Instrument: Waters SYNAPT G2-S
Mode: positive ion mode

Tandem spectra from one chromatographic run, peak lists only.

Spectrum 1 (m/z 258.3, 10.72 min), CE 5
50.9|0.271,55.7|0.408,84.1|0.671,92.6|0.471,94.6|0.314,99.1|0.271,114.3|0.328,114.6|0.485,116.2|0.385,116.4|0.286,118.8|0.343,137.5|0.484,145.1|0.214,155.4|0.200,170.9|0.300,190.0|0.385,197.9|0.214,204.5|0.657,214.1|0.400,215.1|0.500,216.9|0.200,217.9|0.414,229.7|0.243,235.2|0.257,250.0|0.343,258.3|0.852,258.3|1.000

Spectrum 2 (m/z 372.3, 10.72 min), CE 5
50.2|0.109,79.1|0.119,81.7|0.159,111.5|0.165,141.0|0.165,178.5|0.126,179.0|0.185,188.4|0.264,239.1|0.159,255.2|0.388,255.2|0.095,256.9|0.099,266.8|0.112,268.3|0.131,268.3|0.131,269.3|0.344,272.9|0.126,283.1|0.238,289.9|0.139,293.8|0.152,320.3|0.172,328.2|0.245,331.8|0.185,355.2|0.112,355.3|0.218,369.7|0.165,372.3|1.000

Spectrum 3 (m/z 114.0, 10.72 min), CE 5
64.5|1.000,77.9|0.934

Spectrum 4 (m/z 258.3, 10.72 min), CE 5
51.4|0.360,64.1|0.221,152.1|0.317,184.1|0.982,209.0|0.235,240.1|0.207,241.2|0.221,258.3|1.000

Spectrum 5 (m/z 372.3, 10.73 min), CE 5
112.8|0.264,114.7|0.667,129.6|0.306,208.9|0.429,243.3|0.306,255.2|0.694,256.2|0.375,267.2|0.667,268.3|0.236,270.9|0.625,279.7|0.458,351.6|0.194,372.3|1.000,372.3|0.286

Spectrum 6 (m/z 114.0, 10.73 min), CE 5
105.6|1.000

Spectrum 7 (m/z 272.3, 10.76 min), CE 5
54.5|0.192,62.0|0.164,66.0|0.128,75.6|0.164,81.8|0.256,92.6|0.228,93.4|0.135,101.5|0.142,107.6|0.142,125.5|0.227,142.3|0.242,154.5|0.135,155.8|0.270,156.3|0.420,186.9|0.206,199.0|0.171,201.9|0.107,202.0|0.178,202.7|0.149,203.6|0.178,216.5|0.370,230.9|0.171,231.3|0.270,248.7|0.142,263.8|0.107,272.2|0.164,272.3|1.000,272.3|0.236

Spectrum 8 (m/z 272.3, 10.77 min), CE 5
51.8|0.763,101.4|0.441,112.9|0.491,140.2|0.644,140.3|0.254,165.3|0.254,178.6|0.387,192.9|1.000,202.4|0.441,212.1|0.475,229.1|0.763,255.5|0.898,272.3|0.322,272.3|0.356,272.5|0.237

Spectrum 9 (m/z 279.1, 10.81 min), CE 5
50.2|0.022,78.2|0.021,84.5|0.038,92.1|0.055,95.5|0.026,105.9|0.097,110.8|0.037,116.9|0.065,118.5|0.022,127.0|0.037,129.1|0.049,130.3|0.038,130.4|0.027,143.1|0.038,143.3|0.034,162.0|0.036,167.1|0.019,168.0|0.037,171.5|0.023,184.0|0.019,201.0|0.467,202.1|0.060,208.0|0.030,208.7|0.039,216.0|0.056,237.8|0.026,239.9|0.021,258.9|0.024,261.1|0.023,265.1|0.019,269.2|0.045,279.1|1.000,279.4|0.069

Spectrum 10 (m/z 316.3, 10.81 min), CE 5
77.5|0.168,85.0|0.084,85.7|0.079,127.1|0.147,227.2|0.189,297.0|0.179,316.3|1.000,316.3|0.316

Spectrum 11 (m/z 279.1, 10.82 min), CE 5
101.7|0.027,156.6|0.048,157.9|0.048,172.1|0.032,185.8|0.033,195.3|0.072,196.0|0.075,201.0|0.156,201.1|0.062,203.6|0.038,211.2|0.067,214.9|0.030,233.5|0.032,241.9|0.109,256.7|0.025,279.1|1.000

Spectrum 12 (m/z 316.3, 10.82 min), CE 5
101.4|0.367,121.7|0.304,124.5|0.190,129.0|0.494,179.1|0.253,187.0|0.342,237.7|0.215,300.1|0.329,316.3|1.000

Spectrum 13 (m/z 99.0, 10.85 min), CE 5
61.2|1.000

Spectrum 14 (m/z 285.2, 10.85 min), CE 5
51.8|0.122,62.9|0.116,66.8|0.239,88.2|0.132,97.4|0.132,102.3|0.137,103.9|0.137,108.9|0.112,116.5|0.112,135.4|0.122,137.5|0.254,138.5|0.101,142.4|0.091,142.7|0.127,153.0|0.371,175.1|0.112,180.4|0.117,187.1|0.112,187.7|0.112,189.8|0.102,206.9|0.096,210.1|0.137,212.8|0.091,213.1|0.218,215.0|0.086,221.7|0.127,229.4|0.096,241.2|0.239,244.1|0.340,245.9|0.091,247.4|0.091,247.8|0.157,255.1|0.091,264.0|0.290,266.1|0.173,285.2|1.000

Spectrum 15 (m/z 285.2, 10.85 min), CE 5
99.8|0.238,169.1|0.188,171.4|0.180,219.1|0.229,221.0|0.188,237.0|0.246,240.5|0.156,243.9|0.123,244.9|0.418,257.1|0.131,285.2|1.000

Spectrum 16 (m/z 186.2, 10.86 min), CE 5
53.7|0.413,56.5|0.695,59.8|0.272,66.0|0.413,80.0|0.282,80.0|0.432,82.8|0.357,85.2|0.770,101.0|0.432,105.1|0.451,114.5|0.282,116.1|0.357,122.4|0.639,122.7|0.639,122.8|0.545,123.9|0.451,129.4|0.282,131.8|0.732,131.9|0.301,133.0|0.451,145.4|0.301,147.1|0.376,148.7|0.301,154.3|0.263,167.1|0.507,174.4|0.451,179.2|0.282,186.2|1.000,186.2|0.545

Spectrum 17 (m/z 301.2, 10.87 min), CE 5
86.4|0.297,112.9|0.312,122.0|0.328,135.6|0.625,148.3|0.297,160.9|0.328,170.0|0.359,186.5|0.328,219.0|0.281,219.8|0.359,223.4|0.297,233.9|0.312,246.0|0.297,262.9|0.219,281.0|0.594,285.1|0.406,301.1|0.922,301.2|1.000,301.3|0.703

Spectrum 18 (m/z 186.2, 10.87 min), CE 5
61.3|0.220,95.1|0.180,116.1|0.299,119.1|0.320,146.0|0.210,165.9|0.190,171.1|1.000,186.2|0.310

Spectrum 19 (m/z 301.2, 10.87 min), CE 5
174.3|0.638,244.1|0.766,253.8|0.362,301.1|0.511,301.1|1.000,301.2|0.298,301.2|0.298

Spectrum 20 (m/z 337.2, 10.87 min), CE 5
51.0|0.333,52.1|0.579,53.7|0.754,55.5|0.574,79.8|0.684,79.8|0.824,80.3|0.983,102.4|0.310,115.8|0.930,116.0|0.386,126.9|0.298,132.9|0.491,135.1|0.281,144.8|0.316,149.1|0.421,158.4|0.386,170.0|0.632,175.0|0.439,177.2|0.281,185.9|0.263,189.1|0.754,189.2|0.386,189.3|0.331,226.7|0.351,241.3|0.351,241.9|0.386,243.3|0.281,244.3|0.316,259.2|0.562,260.9|0.351,267.5|0.298,289.5|0.737,310.5|1.000,321.3|0.597,337.2|0.351,337.5|0.351

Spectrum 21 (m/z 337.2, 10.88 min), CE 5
137.2|0.140,218.3|0.224,229.2|0.105,244.6|0.105,265.1|0.112,267.8|0.105,279.2|0.112,337.1|0.294,337.2|1.000

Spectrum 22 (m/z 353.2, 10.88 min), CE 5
58.9|0.816,66.0|0.355,73.0|0.237,73.9|0.276,93.6|0.250,121.5|0.300,139.1|0.250,142.2|0.303,144.4|0.263,154.9|0.631,164.9|0.327,174.4|0.290,183.0|0.303,192.8|0.605,195.5|0.263,204.3|0.671,221.0|0.316,221.1|0.592,228.6|0.395,237.1|0.329,243.7|0.276,255.9|1.000,270.8|0.250,284.3|0.290,296.7|0.447,310.9|0.303,312.8|0.645,325.1|0.395,332.4|0.263,338.9|0.290,340.7|0.631,342.6|0.276,342.9|0.263,353.2|0.368,353.2|0.460,353.2|0.290

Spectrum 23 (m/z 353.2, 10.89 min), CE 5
166.0|0.283,166.8|0.283,168.9|0.396,180.1|0.509,205.8|0.660,218.8|0.321,237.1|0.660,242.5|0.358,273.2|0.302,292.1|0.302,292.9|0.302,306.8|0.283,342.8|0.283,353.2|0.358,353.2|1.000,353.2|0.611

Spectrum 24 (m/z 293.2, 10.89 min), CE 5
53.3|0.276,66.7|0.172,68.3|0.314,70.2|0.172,74.8|0.162,78.9|0.143,79.1|0.332,84.4|1.000,94.1|0.476,107.2|0.457,119.3|0.152,130.9|0.286,131.6|0.248,148.2|0.686,151.8|0.267,158.3|0.133,172.4|0.219,184.8|0.160,188.1|0.276,190.9|0.152,201.8|0.143,254.1|0.143,256.8|0.133,271.9|0.143,276.0|0.219,277.2|0.200,292.9|0.210,293.1|0.724,293.2|0.620

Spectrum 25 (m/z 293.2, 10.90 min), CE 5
79.6|0.274,87.6|0.262,96.1|0.333,105.2|0.179,113.1|0.274,154.9|0.274,157.5|0.226,172.9|0.238,173.0|0.226,239.0|0.619,252.9|0.190,254.7|0.250,265.2|0.714,279.2|0.179,285.0|0.286,293.1|0.179,293.2|0.226,293.2|1.000

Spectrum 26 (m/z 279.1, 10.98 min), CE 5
55.4|0.034,56.7|0.026,58.8|0.051,86.1|0.059,87.0|0.030,97.5|0.027,98.3|0.036,110.0|0.032,112.4|0.051,113.1|0.034,122.7|0.021,122.9|0.022,124.4|0.026,135.1|0.024,145.0|0.029,150.7|0.021,161.0|0.053,171.0|0.030,173.1|0.071,175.5|0.027,184.0|0.027,186.1|0.021,186.7|0.023,186.9|0.037,198.8|0.033,201.0|0.326,210.4|0.180,211.7|0.021,211.9|0.027,232.8|0.067,240.3|0.040,243.4|0.034,265.2|0.044,272.9|0.021,274.4|0.023,279.1|1.000

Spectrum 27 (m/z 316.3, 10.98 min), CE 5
85.0|0.101,109.0|0.101,110.9|0.148,116.4|0.126,176.4|0.077,192.8|0.097,196.0|0.087,219.7|0.106,248.4|0.169,266.1|0.077,269.9|0.106,270.1|0.087,273.1|0.140,278.0|0.072,279.1|0.087,310.6|0.155,313.2|0.068,316.2|0.188,316.3|1.000

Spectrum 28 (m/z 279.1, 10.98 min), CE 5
93.1|0.040,93.1|0.039,123.1|0.047,128.0|0.039,133.1|0.031,168.2|0.028,171.9|0.030,173.1|0.045,174.1|0.053,183.0|0.022,193.2|0.039,200.9|0.055,201.0|0.221,201.3|0.021,202.1|0.089,205.1|0.050,231.2|0.031,235.1|0.030,236.2|0.031,237.3|0.021,256.8|0.092,259.1|0.059,270.6|0.022,279.1|1.000,279.3|0.046

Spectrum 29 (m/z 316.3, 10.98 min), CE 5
63.2|0.350,67.2|0.281,88.1|0.895,117.1|0.684,148.1|0.404,185.0|0.298,185.1|0.386,231.1|0.246,316.3|1.000

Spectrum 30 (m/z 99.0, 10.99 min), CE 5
57.4|0.432,58.8|1.000,66.5|0.314,70.3|0.432,74.2|0.863,83.0|0.412,83.2|0.373,89.4|0.627

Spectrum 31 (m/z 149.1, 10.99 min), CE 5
50.2|0.093,50.4|0.133,70.9|0.120,99.7|0.183,105.0|0.908,110.2|0.114,111.0|0.112,120.2|0.126,121.1|0.125,124.8|0.353,135.1|0.271,149.1|1.000,149.1|0.968,149.1|0.202

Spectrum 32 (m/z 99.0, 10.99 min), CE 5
51.8|1.000,91.2|0.778

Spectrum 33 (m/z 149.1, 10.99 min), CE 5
67.0|0.519,77.0|0.322,79.3|0.384,105.0|0.182,105.0|0.265,106.0|0.214,149.1|1.000,149.1|0.440,149.1|0.178

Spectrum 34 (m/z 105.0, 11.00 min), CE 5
62.2|0.694,66.2|1.000,67.1|0.500,70.8|0.528,74.1|0.667,75.4|0.417,75.5|0.417,85.4|0.417,101.7|0.556

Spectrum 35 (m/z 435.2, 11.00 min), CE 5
61.2|0.144,71.9|0.207,89.1|0.072,128.2|0.153,146.8|0.158,363.0|0.086,379.7|0.243,398.1|0.216,404.8|0.063,416.3|0.149,431.4|0.086,433.5|0.144,434.9|0.081,435.2|0.158,435.2|1.000,435.2|0.155

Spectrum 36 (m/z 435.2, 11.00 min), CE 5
87.1|0.494,134.3|0.341,186.0|0.154,191.0|0.286,220.1|0.165,318.2|0.198,335.7|0.165,397.2|0.220,435.2|0.692,435.2|1.000,435.3|0.505

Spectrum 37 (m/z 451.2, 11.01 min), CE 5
58.1|0.431,59.2|0.554,59.8|0.600,70.6|0.385,83.3|0.631,95.2|0.539,101.7|0.428,105.5|0.477,124.5|0.369,125.1|0.738,147.4|0.492,156.1|0.631,158.2|0.369,168.1|0.523,171.1|0.369,173.9|0.692,177.3|0.415,178.3|0.477,187.6|0.385,191.9|0.308,230.3|0.523,233.1|0.508,234.2|0.461,261.1|0.723,263.9|0.369,305.7|0.692,309.8|0.692,310.6|0.415,313.6|0.646,348.1|0.415,357.3|0.477,359.8|0.431,393.9|0.815,413.3|0.338,429.9|1.000,443.1|0.923

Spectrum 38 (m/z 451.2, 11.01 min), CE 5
90.7|0.097,95.1|0.123,112.1|0.108,122.7|0.333,268.3|0.086,281.1|0.081,292.1|0.118,304.5|0.151,411.8|0.140,413.3|0.204,414.3|0.086,415.1|0.167,423.4|0.108,426.1|0.124,451.2|1.000

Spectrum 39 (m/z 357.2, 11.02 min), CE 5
58.6|0.480,69.3|0.303,77.0|0.347,93.3|0.342,93.6|0.480,97.2|0.320,102.0|0.333,109.8|0.427,111.6|0.493,134.1|0.600,142.1|0.680,149.8|0.427,161.7|0.827,178.4|0.347,179.0|0.653,196.8|0.360,207.2|0.360,208.6|0.547,211.0|0.720,246.1|0.453,250.6|0.347,262.5|0.440,262.8|0.547,263.9|0.307,266.5|0.320,288.2|0.413,297.1|0.387,297.5|0.307,316.4|0.293,325.2|1.000,331.9|0.280,337.4|0.440,342.7|0.360,344.9|0.307,357.0|0.373,357.2|0.747

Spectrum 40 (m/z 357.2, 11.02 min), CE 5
112.1|0.359,177.1|0.564,198.0|0.410,237.1|0.410,251.0|0.667,255.1|0.410,255.2|0.376,255.2|0.700,258.2|0.410,259.2|0.487,318.1|0.795,325.2|1.000,326.2|0.897,357.3|0.513
